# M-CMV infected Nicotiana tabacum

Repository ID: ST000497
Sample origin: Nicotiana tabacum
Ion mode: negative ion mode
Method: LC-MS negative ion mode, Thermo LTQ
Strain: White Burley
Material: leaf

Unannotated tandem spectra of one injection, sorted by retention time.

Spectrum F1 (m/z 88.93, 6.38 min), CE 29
strong (>30%): 88.76
weak (<5%): 70.79

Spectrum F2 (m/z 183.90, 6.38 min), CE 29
strong (>30%): 164.90 166.04 88.88 146.09 138.94 120.90 123.04 146.93
medium (5-30%): 120.01 68.86 90.92 91.84 132.85 133.84 123.99 131.87 115.85 147.94

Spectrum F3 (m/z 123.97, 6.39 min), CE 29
strong (>30%): 123.69 104.76 79.55 61.78
medium (5-30%): 103.81 105.97 91.77 59.70 90.83 92.87
weak (<5%): 60.82 93.88 96.96

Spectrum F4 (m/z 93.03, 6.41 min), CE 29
strong (>30%): 92.78
weak (<5%): 91.84

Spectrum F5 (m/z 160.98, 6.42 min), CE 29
strong (>30%): 130.72 132.84 100.78 116.86 72.86
medium (5-30%): 88.80 112.85 96.77 160.92 142.94 114.69 58.79 98.72 84.77 102.85 82.76 132.14 116.10

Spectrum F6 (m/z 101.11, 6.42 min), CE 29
strong (>30%): 100.76
weak (<5%): 81.77 72.83 75.01

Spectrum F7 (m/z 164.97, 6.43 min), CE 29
strong (>30%): 136.88 101.80 148.99 146.85 120.92 136.01
medium (5-30%): 132.99 74.90 73.75 164.99 100.83 102.77 86.80 118.83 92.77 131.82 117.81 146.05

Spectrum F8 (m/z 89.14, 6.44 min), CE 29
strong (>30%): 75.88

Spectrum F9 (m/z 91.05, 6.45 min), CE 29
strong (>30%): 90.70
medium (5-30%): 89.76

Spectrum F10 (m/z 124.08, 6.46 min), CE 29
strong (>30%): 123.74 61.75 104.95 79.61
medium (5-30%): 91.70 103.74 92.70 105.78 78.99 61.04 96.83
weak (<5%): 59.73 68.86 90.68

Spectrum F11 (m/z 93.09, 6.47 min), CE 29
strong (>30%): 92.76
weak (<5%): 61.98 59.97

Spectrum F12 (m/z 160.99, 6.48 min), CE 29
strong (>30%): 100.86 116.70 130.84 132.79 72.81
medium (5-30%): 142.84 58.72 96.80 160.94 88.88 112.86 98.77 114.87 82.73 84.85 86.89 114.13 102.92
